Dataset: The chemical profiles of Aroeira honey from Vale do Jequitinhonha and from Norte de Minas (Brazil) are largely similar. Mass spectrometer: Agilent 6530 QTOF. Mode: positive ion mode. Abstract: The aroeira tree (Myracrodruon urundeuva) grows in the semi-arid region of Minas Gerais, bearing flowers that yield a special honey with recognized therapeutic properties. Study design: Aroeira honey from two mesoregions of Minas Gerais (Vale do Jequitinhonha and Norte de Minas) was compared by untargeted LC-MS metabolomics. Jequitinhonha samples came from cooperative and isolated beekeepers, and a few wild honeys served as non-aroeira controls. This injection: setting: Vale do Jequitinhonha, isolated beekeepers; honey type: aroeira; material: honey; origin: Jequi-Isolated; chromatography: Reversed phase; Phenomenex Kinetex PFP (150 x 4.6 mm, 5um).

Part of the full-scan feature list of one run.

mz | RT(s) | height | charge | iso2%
483.176 | 672 | 2.8e3 | 1 | -
251.089 | 672 | 2.7e3 | - | -
333.157 | 672 | 2.7e3 | - | -
248.092 | 672 | 2.6e3 | - | -
305.065 | 672 | 1.5e3 | - | -
121.099 | 672 | 1.2e3 | - | -
270.073 | 672 | 1.1e3 | - | -
164.930 | 672 | 1.0e3 | - | -
387.162 | 672 | 2.9e3 | 1 | -
110.975 | 672 | 1.9e3 | - | -
165.091 | 672 | 1.8e3 | - | -
182.191 | 672 | 1.4e3 | - | -
229.140 | 672 | 1.4e3 | - | -
120.954 | 672 | 1.2e3 | - | -
105.035 | 673 | 1.2e3 | - | -
133.065 | 673 | 1.0e3 | - | -
313.178 | 673 | 9.9e2 | - | -
269.135 | 673 | 9.6e2 | - | -
459.223 | 673 | 1.9e3 | 1 | -
309.123 | 673 | 1.5e3 | - | -
265.023 | 673 | 1.5e3 | - | -
311.139 | 673 | 1.3e3 | - | -
279.156 | 673 | 1.2e3 | - | -
348.125 | 674 | 1.5e3 | - | -
137.965 | 674 | 1.2e3 | - | -
128.951 | 674 | 1.1e3 | - | -
122.055 | 674 | 1.0e3 | - | -
371.168 | 674 | 1.6e3 | - | -
348.087 | 674 | 1.4e3 | - | -
159.085 | 674 | 1.3e3 | - | -
307.112 | 674 | 1.2e3 | - | -
217.105 | 674 | 1.2e3 | - | -
109.075 | 675 | 2.2e3 | - | -
321.126 | 675 | 1.5e3 | - | -
229.143 | 675 | 1.3e3 | - | -
167.034 | 675 | 1.1e3 | - | -
134.070 | 675 | 9.8e2 | - | -
186.094 | 675 | 9.8e2 | - | -
268.067 | 675 | 1.3e3 | - | -
391.230 | 675 | 9.9e2 | - | -
213.041 | 675 | 9.2e2 | - | -
382.146 | 676 | 1.2e3 | - | -
144.044 | 677 | 2.0e3 | - | -
239.125 | 677 | 1.3e3 | - | -
299.110 | 677 | 1.2e3 | - | -
353.303 | 677 | 1.2e3 | - | -
325.116 | 677 | 9.5e2 | - | -
163.121 | 677 | 1.3e3 | - | -
153.134 | 677 | 1.2e3 | - | -
239.092 | 677 | 1.1e3 | - | -
271.113 | 677 | 1.1e3 | - | -
244.943 | 678 | 1.6e3 | - | -
211.066 | 678 | 1.3e3 | - | -
273.096 | 678 | 9.8e2 | - | -
109.101 | 678 | 3.0e3 | - | -
253.103 | 678 | 2.3e3 | - | -
402.205 | 678 | 1.2e3 | - | -
349.180 | 678 | 1.1e3 | - | -
211.130 | 678 | 9.8e2 | - | -
373.184 | 678 | 9.7e2 | - | -
421.201 | 678 | 9.6e2 | - | -
217.106 | 679 | 1.7e3 | - | -
136.074 | 679 | 1.2e3 | - | -
382.152 | 679 | 1.1e3 | - | -
114.065 | 679 | 1.1e3 | - | -
241.118 | 679 | 9.8e2 | - | -
449.204 | 679 | 9.6e2 | - | -
181.122 | 679 | 9.5e2 | - | -
267.119 | 679 | 2.6e3 | - | -
144.177 | 679 | 1.3e3 | - | -
110.073 | 679 | 1.0e3 | - | -
149.115 | 679 | 9.5e2 | - | -
401.206 | 680 | 2.9e3 | - | -
273.099 | 680 | 1.3e3 | - | -
128.144 | 680 | 9.5e2 | - | -
261.129 | 680 | 2.1e3 | - | -
150.129 | 680 | 1.9e3 | - | -
271.151 | 680 | 1.4e3 | - | -
417.144 | 680 | 1.4e3 | - | -
368.067 | 680 | 1.3e3 | - | -
261.042 | 680 | 1.3e3 | - | -
111.011 | 680 | 1.2e3 | - | -
446.797 | 680 | 1.2e3 | - | -
141.089 | 680 | 1.1e3 | - | -
362.192 | 681 | 2.7e3 | 2 | -
133.065 | 681 | 1.6e3 | - | -
273.173 | 681 | 2.2e3 | - | -
201.123 | 681 | 1.8e3 | - | -
701.393 | 681 | 1.8e3 | - | -
388.164 | 681 | 1.6e3 | - | -
144.078 | 681 | 1.2e3 | - | -
234.147 | 681 | 1.1e3 | - | -
369.059 | 681 | 1.1e3 | - | -
281.044 | 681 | 1.1e3 | - | -
349.185 | 681 | 1.1e3 | - | -
243.940 | 681 | 1.1e3 | - | -
361.149 | 682 | 1.0e3 | - | -
198.128 | 682 | 1.6e3 | - | -
477.818 | 682 | 1.2e3 | - | -
167.035 | 682 | 1.1e3 | - | -
